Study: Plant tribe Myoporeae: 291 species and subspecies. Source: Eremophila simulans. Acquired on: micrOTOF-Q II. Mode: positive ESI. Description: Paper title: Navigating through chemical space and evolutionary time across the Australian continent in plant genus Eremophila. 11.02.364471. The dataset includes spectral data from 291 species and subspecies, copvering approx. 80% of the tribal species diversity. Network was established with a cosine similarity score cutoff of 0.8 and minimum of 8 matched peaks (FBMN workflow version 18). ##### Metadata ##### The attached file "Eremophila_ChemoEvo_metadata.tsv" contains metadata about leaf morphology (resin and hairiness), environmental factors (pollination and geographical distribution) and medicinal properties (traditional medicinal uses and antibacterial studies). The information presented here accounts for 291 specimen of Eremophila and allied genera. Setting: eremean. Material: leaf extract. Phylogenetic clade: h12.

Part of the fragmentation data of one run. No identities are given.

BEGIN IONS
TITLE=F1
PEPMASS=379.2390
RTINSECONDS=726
81.0699 8
83.0836 8
91.0538 8
95.0827 18
105.0661 24
107.0861 19
109.1074 11
119.0899 8
131.0838 30
133.1006 63
134.1044 9
143.0837 10
143.1122 8
145.0983 35
147.0810 9
147.1165 13
148.0847 8
157.1009 11
159.1143 17
169.1162 8
171.1145 10
199.1458 29
207.1365 19
225.1608 8
227.1694 9
243.1835 8
255.1729 8
265.2016 9
274.2226 8
283.2075 16
284.2104 17
287.2014 9
289.2149 9
300.2003 9
301.2183 100
302.2162 15
END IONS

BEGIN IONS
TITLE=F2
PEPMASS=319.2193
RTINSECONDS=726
81.0708 14
91.0549 10
93.0697 7
95.0845 13
105.0692 21
107.0895 9
109.1021 9
119.0873 9
121.1028 5
131.0860 13
133.1008 100
134.1071 13
135.1150 6
137.0926 4
143.0822 5
145.1023 26
146.1061 7
147.1187 6
149.0941 4
149.1326 4
157.1028 4
159.1164 18
171.1141 7
173.1333 10
185.1304 7
186.1350 4
187.1444 4
189.1244 4
197.1308 5
199.1469 10
200.1537 4
227.1754 4
255.2162 4
265.1901 4
283.2062 6
301.2157 17
END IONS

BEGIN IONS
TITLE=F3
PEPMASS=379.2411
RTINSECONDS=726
91.0554 9
93.0658 6
95.0856 8
105.0702 8
107.0845 11
121.1046 9
131.0866 16
133.1024 69
134.1033 6
143.0846 6
145.1016 23
147.1163 8
149.1307 6
159.1175 18
160.1153 5
161.1303 9
164.1137 5
175.1499 7
185.1333 6
186.1336 6
187.1484 7
199.1465 17
200.1483 5
201.1592 5
207.1358 12
227.1824 7
255.2103 11
265.1899 5
271.2021 6
273.2136 7
283.2044 22
284.2053 7
289.2195 15
301.2175 100
302.2234 22
319.2268 8
END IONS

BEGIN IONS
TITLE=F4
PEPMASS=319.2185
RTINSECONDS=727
81.0694 8
91.0542 11
93.0700 8
95.0859 13
105.0699 14
107.0848 9
109.1015 7
119.0845 9
121.0641 3
121.1007 6
131.0843 20
133.1017 100
134.1036 15
135.1158 8
143.0855 6
145.1006 22
146.1067 7
147.1170 9
149.0972 3
157.0995 7
159.1158 17
161.1330 5
173.1319 9
175.1454 3
177.1303 3
183.1161 4
185.1340 7
187.1476 5
193.1238 3
197.1360 3
199.1536 7
201.1611 3
265.2032 3
283.2072 5
301.2134 20
302.2160 5
END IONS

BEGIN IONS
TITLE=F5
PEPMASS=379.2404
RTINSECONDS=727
91.0548 5
93.0695 7
95.0837 11
105.0705 8
107.0839 11
109.1028 6
119.0871 4
121.1015 5
123.1126 5
131.0842 23
133.1015 51
134.1075 5
135.1151 7
143.0853 4
145.0988 21
147.1158 5
159.1159 11
161.1344 4
173.1366 7
175.1460 5
185.1319 10
187.1510 6
199.1479 14
207.1368 8
213.1633 5
227.1424 4
255.2079 9
259.1684 5
265.1967 4
283.2040 17
284.2024 6
289.2227 9
299.1984 4
301.2162 100
302.2219 18
319.2309 5
END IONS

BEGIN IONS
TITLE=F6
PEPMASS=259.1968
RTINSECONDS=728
81.0708 7
85.0632 100
91.0517 9
95.0899 5
105.0712 13
107.0868 16
109.0990 5
117.0688 6
119.0884 9
133.1007 23
145.0957 17
149.1331 8
157.0987 20
159.1174 14
171.1164 19
172.1178 6
173.1285 11
195.2077 6
201.1648 9
213.1713 6
214.1680 5
END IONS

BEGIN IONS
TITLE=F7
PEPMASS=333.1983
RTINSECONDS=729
69.0329 25
81.0686 31
95.0847 59
97.0651 48
105.0704 28
107.0868 21
109.1017 43
119.0836 32
121.0646 60
125.0951 30
131.0867 31
133.1002 38
135.1161 26
145.0992 40
147.0801 75
147.1161 29
157.1008 25
159.0788 65
161.0970 42
161.1322 35
171.0801 36
171.1170 46
173.0969 48
175.1117 25
177.1288 24
185.0962 28
185.1328 33
187.1144 100
199.1102 53
199.1426 24
201.1264 37
203.1420 45
213.1266 98
255.1731 45
269.1880 55
287.2006 24
END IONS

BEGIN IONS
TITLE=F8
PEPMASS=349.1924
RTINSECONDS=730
95.0844 4
97.0626 3
105.0635 4
107.0845 3
109.0994 6
119.0851 5
121.0633 4
125.0985 4
131.0838 4
133.1026 4
145.1060 4
147.0806 4
149.0961 100
150.0968 15
159.1159 4
161.0979 4
161.1378 4
163.1501 4
173.0992 8
185.1392 5
187.1140 8
189.1297 3
201.1260 4
213.1324 6
255.1700 9
256.1735 4
269.1852 8
285.1898 4
287.1967 8
297.1718 4
301.1767 3
303.2004 5
315.2225 4
331.1827 10
332.1952 4
333.2003 4
END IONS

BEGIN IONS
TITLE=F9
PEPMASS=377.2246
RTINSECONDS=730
81.0709 9
95.0849 16
105.0701 19
107.0871 13
109.1009 9
119.0875 9
131.0883 21
133.0995 46
145.1011 18
147.0807 46
149.0971 12
159.0787 11
159.1189 21
161.0960 10
161.1334 10
173.1317 13
175.1098 14
185.1291 9
187.1166 14
187.1459 14
199.1651 13
201.1270 17
203.1466 9
207.1387 9
215.1420 10
271.2041 41
272.2115 15
281.1871 24
283.2004 20
289.2192 24
299.2004 43
300.1982 10
301.2155 100
302.2181 10
317.2111 23
331.2392 12
END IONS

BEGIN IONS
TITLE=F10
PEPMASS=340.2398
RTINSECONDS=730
81.0692 13
95.0862 16
99.0425 7
105.0678 8
109.1011 10
119.0854 9
121.1049 13
127.0734 10
133.1038 18
137.1378 9
145.1007 38
147.1099 12
149.1298 8
151.1143 8
151.1472 6
161.1320 15
163.1498 7
178.1763 7
179.1438 7
187.1434 7
189.1275 7
191.1428 10
207.1394 12
215.1786 19
217.1917 47
218.2016 8
227.1816 7
241.1973 26
247.1699 21
247.2115 10
259.2037 75
269.1899 13
277.2167 100
278.2188 23
279.2470 7
287.2028 30
END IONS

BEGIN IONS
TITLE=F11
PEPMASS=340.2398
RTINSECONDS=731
105.0715 12
107.0884 13
121.1059 11
123.1201 10
131.0886 9
133.1021 26
135.1156 14
145.0996 24
147.1199 10
149.1290 9
159.1242 13
160.1208 10
161.1327 9
163.1433 14
177.0515 8
177.1240 8
179.1397 9
185.1305 14
187.1079 9
187.1473 10
189.1376 11
191.1382 9
201.1612 12
215.1794 16
217.1951 41
229.1569 13
229.1873 9
241.1881 20
247.1745 43
259.2059 46
260.2100 14
269.1938 20
277.2130 100
278.2184 27
287.2064 35
305.2121 8
END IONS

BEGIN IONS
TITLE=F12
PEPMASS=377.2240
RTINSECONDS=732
81.0689 30
95.0863 15
105.0687 18
107.0852 22
109.1006 14
119.0854 21
123.1137 13
131.0844 13
133.0999 33
145.1003 29
147.0817 72
148.0832 19
149.0946 13
159.0790 24
159.1173 14
161.1010 27
173.0950 36
173.1301 20
175.1051 25
187.1126 43
187.1463 15
189.1265 19
201.1250 26
201.1588 16
203.1411 16
215.1401 22
243.2062 17
271.2055 88
272.2057 23
281.1926 46
289.2117 26
299.1986 100
300.2055 25
301.2141 56
317.2095 23
331.2287 37
END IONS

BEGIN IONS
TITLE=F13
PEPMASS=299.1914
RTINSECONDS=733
67.0560 10
79.0547 17
81.0705 39
91.0545 22
93.0724 36
95.0861 35
105.0688 58
107.0840 46
109.1004 19
117.0658 12
119.0846 30
121.0997 11
129.0791 10
131.0858 67
132.0863 10
133.1020 100
135.1143 13
143.0850 16
144.0913 11
145.1016 63
147.0816 13
147.1171 19
157.1006 31
159.1172 27
161.1302 17
169.1010 13
171.1141 14
173.1348 16
183.1228 13
185.1313 27
187.1473 13
197.1346 18
199.1456 33
200.1597 11
203.1137 14
281.1949 11
END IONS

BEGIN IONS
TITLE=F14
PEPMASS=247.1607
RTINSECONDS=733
67.0522 4
71.0480 12
79.0528 7
81.0703 9
85.0643 10
91.0528 19
93.0679 17
95.0844 16
105.0692 43
107.0833 16
109.0637 5
109.1024 6
119.0857 13
131.0860 18
133.1011 100
134.1066 8
145.1017 17
146.1024 7
147.1104 7
151.0732 8
151.1029 5
153.0934 4
157.0988 8
159.1111 13
163.0838 5
171.1063 7
172.1189 5
173.1210 5
187.1495 34
188.1565 6
191.0949 6
202.1436 5
202.2046 5
203.1118 4
216.1323 5
END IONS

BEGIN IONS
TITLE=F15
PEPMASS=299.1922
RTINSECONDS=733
79.0536 16
81.0702 33
91.0562 27
93.0691 39
95.0849 37
105.0724 54
106.0717 11
107.0846 68
109.1011 19
117.0699 13
119.0848 27
121.1000 20
123.1202 16
131.0845 63
133.1011 91
134.1051 14
143.0870 29
144.0980 17
145.0992 100
146.1017 15
147.1169 26
157.0982 41
159.1165 48
161.1306 30
169.1008 11
171.1188 30
183.1181 19
185.1362 38
186.1349 17
187.1483 21
191.1053 25
199.1483 43
200.1530 28
225.1662 19
243.1333 14
283.1993 12
END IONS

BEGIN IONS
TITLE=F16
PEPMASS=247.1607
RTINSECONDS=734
67.0518 7
69.0689 6
71.0482 13
77.0370 12
79.0524 14
81.0699 15
85.0662 5
91.0544 17
93.0703 24
95.0486 8
95.0859 17
105.0696 39
106.0745 5
107.0865 21
109.0672 7
109.0948 12
113.0597 7
117.0676 6
119.0839 13
121.0580 5
131.0845 22
133.1016 100
134.1113 7
145.1041 19
146.1106 9
147.1153 8
148.1227 5
151.0786 5
159.1196 7
173.1303 11
177.0957 5
183.1256 5
185.1329 7
187.1499 29
188.1509 8
201.1751 6
END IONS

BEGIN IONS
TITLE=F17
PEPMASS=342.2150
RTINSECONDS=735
91.0527 8
95.0855 15
97.0689 6
105.0696 13
119.0884 9
121.0969 6
131.0840 10
133.1009 49
135.1214 6
143.0878 10
145.1008 9
149.0996 6
151.0764 8
159.1143 9
169.1026 10
183.0933 7
183.1444 7
185.1302 11
187.1471 20
197.1210 7
199.1102 6
201.1646 10
211.1135 12
225.1213 9
227.1614 7
229.1578 15
241.1871 6
247.1697 100
248.1700 14
254.1964 6
259.2083 6
269.1848 7
277.2138 7
284.1684 6
287.2392 8
301.0973 6
END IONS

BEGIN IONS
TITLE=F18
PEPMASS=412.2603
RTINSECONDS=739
81.0678 5
95.0867 4
129.0561 4
133.1004 18
135.1175 4
149.0958 16
150.0903 4
153.0823 5
159.1099 5
187.1502 7
193.1223 6
201.1274 7
215.1437 5
225.1709 6
243.1715 5
245.1861 5
253.1994 13
255.2154 5
259.1652 4
271.2040 15
272.2183 6
281.1895 18
281.2497 4
282.1955 9
283.2197 5
289.2151 11
299.2004 100
300.2026 22
301.2150 17
317.2073 38
318.2171 11
319.2258 11
331.2294 11
335.2205 10
359.2355 7
377.2361 9
END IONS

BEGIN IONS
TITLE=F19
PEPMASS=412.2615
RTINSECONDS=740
109.0995 5
129.0552 3
131.0826 5
133.0997 11
143.0713 3
149.0962 21
159.1210 4
175.1198 5
187.1497 10
201.1246 7
203.1355 4
227.1761 3
239.1882 3
253.2000 7
259.1929 3
263.1743 3
271.2025 13
281.1931 10
281.2488 4
282.1888 6
287.1999 5
289.2127 6
290.2134 4
299.2009 100
300.2038 19
301.2137 15
315.1898 3
317.2111 26
318.2383 5
319.2260 9
331.2252 4
335.2225 10
359.2152 4
359.2927 4
360.2158 6
377.2285 6
END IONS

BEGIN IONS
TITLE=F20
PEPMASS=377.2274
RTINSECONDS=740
81.0695 18
95.0874 18
105.0710 25
109.1009 20
119.0870 16
121.0999 12
123.1181 14
131.0838 12
133.1003 53
137.0982 13
145.1075 12
147.0802 14
149.0956 97
155.0718 12
157.1019 19
159.1160 13
173.0942 14
175.1108 32
183.1146 16
187.1205 12
187.1454 19
189.1467 17
201.1288 29
202.1309 15
227.1858 14
243.1771 17
253.1971 21
271.2046 68
272.2059 22
281.1883 38
299.1997 100
300.2026 44
301.2239 23
317.2103 20
319.2431 12
331.2368 25
END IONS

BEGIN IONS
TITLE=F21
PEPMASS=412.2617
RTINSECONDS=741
93.0670 3
109.1016 4
117.0692 2
133.1016 7
135.1187 2
145.0961 3
149.0967 24
150.0931 3
163.1113 3
173.1335 3
185.1333 3
187.1600 4
201.1270 8
203.1367 2
229.1589 3
243.1992 3
253.1947 5
263.1752 2
271.2017 13
272.2120 5
281.1896 11
282.1888 3
287.1954 5
288.1997 3
289.2148 6
299.2000 100
300.2053 19
301.2078 8
317.2110 26
318.2238 4
319.2252 6
331.2269 5
335.2156 3
359.2206 6
360.2154 3
377.2376 3
END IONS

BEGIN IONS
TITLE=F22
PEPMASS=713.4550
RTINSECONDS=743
149.0909 2
253.1886 3
271.2105 6
281.1844 3
281.2279 2
287.2010 9
288.2047 7
289.2346 2
290.2133 3
299.2011 73
300.2000 13
301.2191 19
302.2178 5
315.1936 5
316.2044 3
317.2110 88
317.3062 4
318.2128 19
319.2262 7
331.2256 4
333.2089 4
334.2091 2
335.2310 9
336.2211 4
343.2676 3
347.2268 4
348.2268 2
359.2187 34
360.2265 10
361.2184 2
377.2320 100
378.2336 27
378.3144 5
379.2405 6
393.2311 4
395.2338 4
END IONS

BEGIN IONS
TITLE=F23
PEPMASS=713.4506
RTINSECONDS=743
133.1017 3
167.1019 2
271.2115 3
281.1890 3
287.2020 11
288.2059 3
289.2116 4
299.1983 57
300.2010 10
301.2141 18
302.2208 3
303.2183 4
315.2036 4
317.2115 58
318.2194 12
318.3170 2
319.2271 3
321.2523 2
331.2247 4
333.2010 4
335.2189 10
336.2248 2
347.2172 14
348.2361 3
359.2193 19
360.2301 6
361.2222 3
377.2326 100
378.2371 25
379.2245 4
380.2376 2
395.2487 3
END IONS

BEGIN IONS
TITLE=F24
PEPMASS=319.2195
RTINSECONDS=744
81.0714 19
91.0551 11
93.0694 15
95.0485 6
95.0858 32
105.0715 19
107.0845 20
109.1013 11
119.0849 13
121.1006 9
131.0840 18
133.1010 100
134.1056 15
135.1159 15
143.0839 5
145.1019 17
147.1171 20
149.1336 7
159.1177 20
161.1319 19
171.1132 5
173.1330 21
177.1240 7
185.1348 6
187.1457 10
189.1639 11
195.1343 5
199.1481 9
201.1633 19
205.1235 7
207.1348 13
215.1800 5
227.1765 9
255.2120 11
301.2172 12
303.2314 14
END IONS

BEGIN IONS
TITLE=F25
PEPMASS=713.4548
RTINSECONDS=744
133.0988 2
287.2001 4
299.1989 27
300.2041 6
301.2181 10
302.2212 4
303.2310 3
315.1998 3
317.2106 22
318.2161 6
319.2271 4
321.2432 5
333.2041 4
335.2222 7
336.2226 2
341.1969 2
347.2286 4
359.2225 11
360.2269 4
377.2313 100
378.2362 24
379.2442 4
END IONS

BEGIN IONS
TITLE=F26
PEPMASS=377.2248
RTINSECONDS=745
95.0855 14
105.0690 21
107.0825 10
109.1021 11
123.1134 11
133.1008 18
135.1164 10
145.1018 10
147.0800 62
149.0992 19
153.1290 12
159.0811 18
159.1177 13
161.0972 20
173.0962 22
173.1312 16
175.1095 13
183.1203 14
187.1115 17
187.1405 17
189.1287 12
201.1264 43
203.1431 14
215.1443 21
243.1776 11
253.1917 14
271.2054 77
272.2126 13
281.1885 64
289.2181 18
299.1991 100
300.2130 25
301.2070 13
317.2132 32
318.2160 10
331.2264 21
END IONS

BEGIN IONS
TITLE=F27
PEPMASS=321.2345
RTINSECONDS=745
81.0688 24
91.0548 10
93.0707 9
95.0846 34
105.0699 23
107.0851 18
109.1004 20
119.0854 21
121.1013 8
123.1174 6
131.0850 7
133.1009 100
134.1057 15
135.1160 31
145.1008 16
147.1159 22
149.1324 9
159.1173 12
161.1330 16
171.1149 6
173.1325 17
177.1301 5
187.1441 13
189.1295 5
195.1351 7
199.1495 7
201.1640 13
207.1379 12
227.1798 6
255.2067 6
257.1851 6
275.2366 9
285.2149 6
301.2213 6
303.2319 25
304.2346 6
END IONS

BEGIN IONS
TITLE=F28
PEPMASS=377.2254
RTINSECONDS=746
81.0692 10
105.0727 8
107.0841 9
119.0863 19
123.1174 8
131.0878 10
133.0990 17
147.0804 42
147.1141 9
148.0839 14
149.0962 11
153.1252 7
159.0816 29
161.0970 15
161.1264 9
173.0938 23
173.1304 9
175.1116 11
187.1105 21
199.1111 10
199.1484 8
201.1295 27
215.1441 14
243.2070 14
253.1884 19
271.2053 71
272.2077 22
281.1933 46
282.1972 15
289.2163 17
299.2023 100
300.2038 31
301.2091 9
317.2149 31
331.2284 17
332.2242 8
END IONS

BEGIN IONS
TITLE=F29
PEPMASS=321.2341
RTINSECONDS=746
67.0551 5
81.0696 16
91.0568 12
93.0709 16
95.0856 36
96.0900 6
105.0692 23
107.0858 19
109.1001 15
119.0862 13
121.0996 14
123.1163 9
131.0845 9
133.1019 100
134.1045 15
135.1171 23
145.1028 13
147.1180 19
149.1320 6
159.1155 11
160.1173 5
161.1346 15
173.1332 13
175.1457 7
177.1283 10
187.1472 6
189.1264 5
189.1617 6
199.1487 5
201.1631 7
207.1383 11
275.2382 9
285.2200 6
301.2188 6
303.2316 26
304.2354 6
END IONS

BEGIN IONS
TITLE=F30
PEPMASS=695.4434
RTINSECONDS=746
133.1002 12
133.1547 2
187.1478 2
201.1444 2
253.1904 3
281.1880 6
283.2020 3
289.2184 4
299.2016 100
300.2027 15
301.2133 46
302.2221 12
303.2290 10
313.1976 2
317.2122 9
318.2030 2
319.2269 32
320.2317 5
321.2399 2
341.2082 11
342.2192 4
359.2208 11
360.2335 3
377.2335 24
378.2401 5
END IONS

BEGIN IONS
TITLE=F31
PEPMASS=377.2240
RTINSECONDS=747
95.0873 9
105.0677 8
109.0990 7
111.0827 8
119.0844 8
133.1001 12
145.1001 9
147.0817 39
149.0971 18
159.0805 15
159.1141 7
161.0964 14
161.1291 11
171.1144 9
173.0955 14
175.1131 14
187.1113 20
187.1459 7
189.1278 11
201.1251 28
202.1350 8
203.1396 8
215.1441 15
229.1954 8
253.1996 8
271.2036 59
272.2071 13
281.1893 55
282.1906 9
289.2163 12
299.1999 100
300.1998 22
301.2100 7
317.2097 38
318.2159 11
331.2264 13
END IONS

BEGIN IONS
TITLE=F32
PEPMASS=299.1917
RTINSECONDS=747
79.0543 8
81.0697 15
91.0524 14
93.0699 20
95.0466 4
95.0855 23
97.0678 5
105.0699 28
107.0852 20
109.1007 11
119.0863 17
121.1013 6
131.0871 27
133.1009 100
134.1097 4
135.1178 8
143.0861 9
145.1021 24
147.1171 22
149.0935 6
157.1024 8
159.1160 17
160.1266 4
161.1323 8
171.1172 11
173.1326 10
185.1331 10
187.1496 6
197.1302 4
199.1494 11
200.1528 7
201.1623 9
225.1667 4
227.1810 8
255.2091 4
283.2082 4
END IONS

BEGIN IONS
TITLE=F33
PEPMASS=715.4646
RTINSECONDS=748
133.1141 2
152.1550 3
255.2289 3
270.1868 3
287.2303 3
289.3295 3
291.2489 3
299.1986 7
300.2077 3
301.2186 9
302.2134 4
303.2299 25
304.2343 7
312.9915 2
317.2048 8
318.2120 9
319.2271 17
320.2236 5
321.2466 14
322.2446 2
331.1830 4
333.2223 3
335.2172 8
338.2319 2
341.2115 2
351.1992 3
359.2176 7
359.3334 2
360.2316 4
361.2379 3
363.1898 3
377.2299 100
378.2350 37
378.4537 2
379.2378 9
647.3992 2
END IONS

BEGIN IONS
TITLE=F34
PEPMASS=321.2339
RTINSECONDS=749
81.0703 26
91.0541 14
93.0700 16
95.0858 41
105.0710 29
107.0853 22
109.1029 15
119.0852 21
121.1011 14
123.1201 5
131.0848 10
133.1011 100
134.1040 13
135.1166 28
145.1028 19
147.1189 15
149.0941 8
149.1314 10
159.1158 17
161.1313 13
171.1185 7
173.1339 19
177.1313 8
187.1489 9
188.1474 6
189.1615 9
195.1333 10
199.1547 5
207.1356 28
213.1620 7
227.1748 9
229.1962 7
275.2315 6
301.2143 11
303.2304 24
304.2296 7
END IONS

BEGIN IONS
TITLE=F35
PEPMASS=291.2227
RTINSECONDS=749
67.0531 3
69.0714 3
79.0517 9
81.0700 22
83.0832 3
85.0616 7
91.0553 6
93.0683 4
95.0854 16
105.0700 21
107.0865 16
108.0904 3
109.1023 9
119.0837 11
121.1010 13
131.0882 4
133.1016 100
134.1053 9
135.1176 16
145.1000 7
147.1161 17
149.1345 5
157.1028 3
159.1200 13
161.1371 6
173.1337 8
177.1287 3
187.1449 7
199.1467 6
213.1692 5
215.1776 14
227.1778 4
243.2076 20
244.2167 7
255.2103 7
261.2237 6
END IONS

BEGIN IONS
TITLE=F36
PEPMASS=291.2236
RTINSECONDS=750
67.0523 3
79.0539 5
81.0706 16
83.0824 3
85.0642 7
91.0547 5
93.0690 9
95.0852 16
105.0709 13
107.0858 9
109.1010 6
119.0880 12
121.0998 9
131.0827 4
133.1016 100
134.1059 11
135.1194 14
145.0992 10
147.1163 14
149.1309 4
159.1179 17
161.1329 10
173.1310 7
187.1510 3
199.1473 7
203.1816 3
213.1644 2
215.1801 18
216.1772 2
227.1804 4
243.2105 19
244.2091 6
255.2113 5
255.2402 3
261.2219 4
273.2231 4
END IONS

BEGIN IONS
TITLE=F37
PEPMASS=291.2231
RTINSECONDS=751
67.0561 3
79.0553 5
81.0689 16
83.0861 2
85.0640 5
91.0546 6
93.0693 9
95.0852 15
96.0865 3
105.0708 14
107.0853 16
109.1013 6
119.0860 11
121.1007 8
133.1016 100
134.1051 11
135.1172 16
139.1081 3
145.1008 8
147.1170 24
148.1183 4
149.1341 4
157.1018 3
159.1172 19
161.1338 7
173.1325 5
185.1362 3
187.1495 5
199.1471 7
203.1790 3
215.1801 14
227.1790 3
243.2112 21
255.2113 5
261.2147 4
273.2201 5
END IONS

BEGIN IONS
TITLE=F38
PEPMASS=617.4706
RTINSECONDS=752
133.1032 15
215.1742 2
243.2125 18
244.2185 3
255.2092 6
261.2225 44
262.2263 8
273.2211 98
274.2245 20
291.2321 100
292.2364 24
END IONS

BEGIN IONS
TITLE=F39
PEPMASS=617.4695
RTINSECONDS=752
133.1020 21
134.1069 2
159.1289 2
235.1607 2
243.2094 14
244.2113 4
255.2084 5
256.2037 2
261.2206 55
262.2254 9
273.2219 100
274.2252 21
275.2330 6
291.2312 80
292.2339 18
293.2282 4
END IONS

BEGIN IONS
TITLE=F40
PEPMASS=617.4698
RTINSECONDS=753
133.1029 14
134.1078 4
135.1096 3
147.1134 2
215.1841 5
243.2110 11
244.2099 5
255.2085 5
261.2195 48
262.2232 8
273.2229 100
274.2262 17
291.2320 90
292.2328 23
293.2507 3
301.2030 3
444.2834 2
END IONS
